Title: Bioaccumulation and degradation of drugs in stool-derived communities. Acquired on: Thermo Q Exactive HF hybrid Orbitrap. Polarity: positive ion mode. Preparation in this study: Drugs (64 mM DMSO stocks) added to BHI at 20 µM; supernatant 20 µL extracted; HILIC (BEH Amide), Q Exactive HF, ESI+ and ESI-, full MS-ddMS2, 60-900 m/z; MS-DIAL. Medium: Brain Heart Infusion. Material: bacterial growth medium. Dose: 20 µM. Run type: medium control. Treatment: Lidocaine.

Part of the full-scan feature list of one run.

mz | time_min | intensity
484.7808 | 3.07 | 4.1e5
373.1775 | 3.07 | 4.0e5
151.0354 | 3.08 | 1.2e6
380.2172 | 3.08 | 9.2e5
142.5897 | 3.08 | 6.2e5
187.6293 | 3.09 | 7.1e5
201.6324 | 3.09 | 5.6e5
173.6262 | 3.09 | 4.9e5
261.0373 | 3.09 | 3.5e5
284.1720 | 3.10 | 4.8e6
352.1177 | 3.10 | 9.5e5
477.7727 | 3.10 | 4.2e5
202.6346 | 3.10 | 3.8e5
188.6315 | 3.10 | 3.7e5
374.2515 | 3.10 | 3.2e5
166.1138 | 3.10 | 1.4e6
152.1107 | 3.10 | 7.1e5
346.2452 | 3.10 | 5.8e5
312.1781 | 3.10 | 4.7e5
216.6320 | 3.10 | 4.0e5
376.2558 | 3.10 | 3.8e5
216.1400 | 3.10 | 3.8e5
275.2080 | 3.11 | 3.4e6
303.2141 | 3.11 | 2.3e6
412.2307 | 3.11 | 5.7e5
266.6582 | 3.12 | 1.5e6
532.3093 | 3.12 | 5.8e5
362.2401 | 3.12 | 3.8e5
357.6936 | 3.12 | 9.7e5
72.0813 | 3.14 | 1.9e6
322.1750 | 3.14 | 5.7e5
426.2228 | 3.16 | 6.4e5
390.7045 | 3.17 | 1.2e6
260.8055 | 3.17 | 3.6e5
146.1653 | 3.17 | 4.5e6
116.0709 | 3.20 | 2.5e6
118.0654 | 3.20 | 2.1e6
147.1686 | 3.20 | 3.7e5
61.0402 | 3.24 | 4.8e5
214.0995 | 3.25 | 3.3e5
118.0654 | 3.27 | 2.0e6
167.0129 | 3.29 | 7.9e5
214.0802 | 3.29 | 3.7e5
125.9864 | 3.31 | 9.5e5
87.1002 | 3.31 | 3.4e5
74.0969 | 3.32 | 1.7e6
426.2230 | 3.32 | 6.3e5
214.1012 | 3.32 | 3.3e5
90.0554 | 3.33 | 4.2e6
72.0813 | 3.33 | 2.1e6
86.0605 | 3.33 | 1.2e6
118.0654 | 3.36 | 2.3e6
86.0605 | 3.36 | 1.3e6
100.0761 | 3.36 | 1.3e6
61.0402 | 3.36 | 7.4e5
95.0495 | 3.36 | 6.3e5
72.0813 | 3.37 | 2.0e6
242.9827 | 3.40 | 3.3e5
214.1018 | 3.40 | 3.5e5
114.0916 | 3.41 | 1.3e6
60.0450 | 3.41 | 1.2e6
61.0402 | 3.41 | 1.1e6
215.0163 | 3.41 | 3.5e5
72.0813 | 3.42 | 2.1e6
144.0656 | 3.42 | 4.7e5
118.0654 | 3.42 | 2.2e6
132.1053 | 3.45 | 4.2e5
60.0451 | 3.47 | 9.7e5
100.0762 | 3.49 | 1.1e6
89.0601 | 3.49 | 4.2e5
74.0969 | 3.52 | 1.4e6
72.0813 | 3.52 | 1.8e6
60.0450 | 3.52 | 1.2e6
72.0814 | 3.58 | 1.6e6
114.0916 | 3.59 | 1.1e6
86.0605 | 3.59 | 9.1e5
60.0450 | 3.60 | 1.4e6
100.0760 | 3.60 | 1.1e6
61.0402 | 3.60 | 1.1e6
72.0813 | 3.61 | 1.9e6
90.0554 | 3.62 | 3.8e6
74.0970 | 3.62 | 1.1e6
537.5359 | 3.63 | 4.8e5
680.4808 | 3.63 | 3.3e5
60.0450 | 3.66 | 1.5e6
61.0402 | 3.68 | 9.8e5
100.0760 | 3.68 | 1.1e6
88.1125 | 3.68 | 7.3e5
72.0813 | 3.70 | 1.9e6
102.1281 | 3.70 | 1.2e6
114.0916 | 3.70 | 1.1e6
84.0812 | 3.70 | 6.7e5
100.0760 | 3.71 | 1.0e6
74.0971 | 3.72 | 9.6e5
90.0554 | 3.73 | 3.7e6
60.0450 | 3.76 | 1.8e6
114.0916 | 3.76 | 1.1e6
